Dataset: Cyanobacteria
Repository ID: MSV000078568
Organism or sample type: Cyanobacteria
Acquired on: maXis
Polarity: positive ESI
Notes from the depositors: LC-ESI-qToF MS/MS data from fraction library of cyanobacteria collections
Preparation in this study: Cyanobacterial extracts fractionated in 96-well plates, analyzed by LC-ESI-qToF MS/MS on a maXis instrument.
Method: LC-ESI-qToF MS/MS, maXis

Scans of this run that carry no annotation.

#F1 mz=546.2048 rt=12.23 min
481.264	875
482.271	950
502.490	703
503.503	777
543.110	999
543.320	875
544.119	814
544.295	900
544.504	753
544.544	851

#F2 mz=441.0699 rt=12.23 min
172.115	407
273.098	460
317.088	398
338.792	468
368.323	380
371.164	389
394.944	389
438.241	999
438.500	495
439.240	955

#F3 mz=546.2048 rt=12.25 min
107.972	416
166.156	289
414.266	295
477.012	289
481.261	999
510.340	289
543.424	306
544.264	289
544.503	364
544.544	716

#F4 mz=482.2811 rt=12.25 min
226.255	306
240.266	164
254.284	280
258.281	315
282.301	164
342.274	196
441.297	420
464.510	445
465.518	155
480.510	999

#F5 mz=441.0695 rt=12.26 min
158.964	474
169.977	463
172.114	536
275.114	463
315.163	577
371.152	906
377.365	556
438.243	731
439.185	515
439.251	999

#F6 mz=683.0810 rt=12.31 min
83.890	398
150.126	766
158.964	319
310.861	319
546.490	619
597.329	545
613.340	999
663.447	361
679.683	502
681.414	509

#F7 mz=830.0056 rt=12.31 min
158.965	194
218.927	111
226.951	999
294.937	621
558.485	538
559.490	151
560.480	160
607.361	105
664.507	94
825.599	125

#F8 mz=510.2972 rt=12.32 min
254.285	54
256.265	59
257.268	49
258.278	63
282.315	52
284.293	64
441.293	42
507.820	41
508.327	43
508.546	999

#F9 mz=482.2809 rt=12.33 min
226.254	503
226.948	378
254.284	701
255.287	596
282.322	385
324.352	385
441.298	999
464.518	627
479.257	540
480.514	447

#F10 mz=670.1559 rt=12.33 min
158.966	303
226.951	935
362.924	325
446.252	973
447.256	281
558.377	999
559.382	421
667.405	514
668.403	278
668.614	520

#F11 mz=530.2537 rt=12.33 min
120.997	233
135.081	217
226.953	999
235.973	221
359.207	217
365.309	242
427.212	229
485.299	205
526.318	193
528.554	500

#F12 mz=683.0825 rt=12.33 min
95.860	732
109.067	718
131.163	746
151.127	704
226.951	760
233.084	718
297.284	788
378.899	718
476.896	704
495.270	999

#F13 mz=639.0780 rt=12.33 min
102.133	543
159.971	433
226.949	582
283.260	535
311.295	511
362.936	999
404.955	401
409.328	496
569.307	543
570.318	401

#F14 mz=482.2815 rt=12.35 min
254.286	462
255.291	350
258.280	466
259.283	229
441.297	815
441.367	278
442.305	493
464.516	999
474.305	287
480.520	614

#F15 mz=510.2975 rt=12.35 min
254.286	71
256.265	80
258.279	44
282.314	85
492.546	101
507.323	114
507.435	39
507.802	42
508.339	51
508.546	999

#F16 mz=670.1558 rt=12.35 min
122.095	142
226.952	384
334.130	148
401.932	167
428.245	137
430.913	187
446.252	545
447.253	162
558.377	999
559.377	236

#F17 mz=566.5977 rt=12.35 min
158.964	487
199.063	201
226.951	801
282.317	189
294.938	253
362.926	999
430.914	378
506.499	216
564.349	249
564.611	288

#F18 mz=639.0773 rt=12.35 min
108.081	327
130.158	313
243.940	239
252.265	281
283.259	355
553.297	250
569.313	267
575.428	999
586.556	278
637.507	222

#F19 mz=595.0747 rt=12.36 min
174.105	454
199.061	883
226.953	570
311.178	735
423.306	801
525.292	768
526.289	999
527.283	487
547.290	553
592.624	545

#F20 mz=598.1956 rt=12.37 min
181.053	181
199.059	497
226.954	211
311.186	239
362.926	197
423.313	189
441.314	163
553.442	143
595.381	999
596.383	497

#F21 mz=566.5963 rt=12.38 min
158.962	599
181.048	567
199.062	552
226.951	615
268.296	197
294.937	247
362.925	999
430.913	679
431.910	180
511.576	235

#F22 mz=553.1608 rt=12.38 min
181.052	704
199.061	326
268.301	172
312.325	190
492.549	362
508.541	269
550.549	168
550.627	665
551.352	999
551.625	237

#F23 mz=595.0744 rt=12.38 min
153.057	423
158.966	529
199.062	900
226.953	761
282.960	423
311.187	655
525.284	999
592.398	549
593.330	608
593.398	423

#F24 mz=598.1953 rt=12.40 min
181.051	290
199.062	611
226.950	298
294.940	130
311.190	248
362.926	218
492.559	134
595.382	999
596.389	539
596.444	156

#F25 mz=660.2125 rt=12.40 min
122.098	123
448.331	147
460.339	999
461.344	559
462.348	157
474.355	338
475.360	139
657.367	332
658.380	149
658.545	193

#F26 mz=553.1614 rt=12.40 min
282.312	222
284.290	154
340.357	154
378.382	208
379.377	159
492.551	221
508.541	400
550.623	524
551.354	999
551.629	261

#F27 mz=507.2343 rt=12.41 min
254.284	875
264.267	880
282.317	626
284.290	525
302.982	491
437.239	423
441.292	999
492.551	559
504.508	660
505.328	457

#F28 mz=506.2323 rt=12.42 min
256.265	707
264.271	556
282.317	556
284.293	624
437.234	999
459.212	585
492.550	414
503.279	502
504.282	668
504.514	712

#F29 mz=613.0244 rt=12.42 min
107.074	106
122.095	144
158.965	117
226.954	182
283.269	122
327.237	137
546.485	999
547.488	204
609.442	128
610.716	117

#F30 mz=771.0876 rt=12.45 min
123.102	451
158.963	707
226.952	999
292.245	548
321.163	566
362.925	415
430.913	725
498.896	566
566.880	601
634.886	539

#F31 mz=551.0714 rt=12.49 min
130.160	268
237.145	287
254.284	363
284.295	272
312.331	306
378.369	277
492.550	999
503.227	416
536.506	306
549.409	344

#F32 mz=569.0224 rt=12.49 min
158.966	468
226.952	626
294.941	244
362.926	999
430.917	315
478.545	205
520.578	582
531.532	236
566.624	323
567.330	209

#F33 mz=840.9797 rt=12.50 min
175.083	102
226.952	999
362.928	140
430.914	130
498.901	163
566.893	210
619.292	173
702.865	214
704.874	102
771.481	167

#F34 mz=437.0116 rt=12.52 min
134.937	69
300.810	60
308.254	68
320.702	50
366.875	49
434.030	76
434.067	87
435.000	67
435.270	49
437.010	999

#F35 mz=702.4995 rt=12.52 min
158.884	344
226.835	999
294.790	114
362.741	223
430.693	616
431.691	156
566.599	339
699.052	119
700.220	109
702.508	123

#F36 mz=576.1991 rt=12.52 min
238.945	83
282.183	93
351.998	85
370.965	106
430.709	93
573.047	120
573.133	133
573.207	109
573.995	88
576.198	999
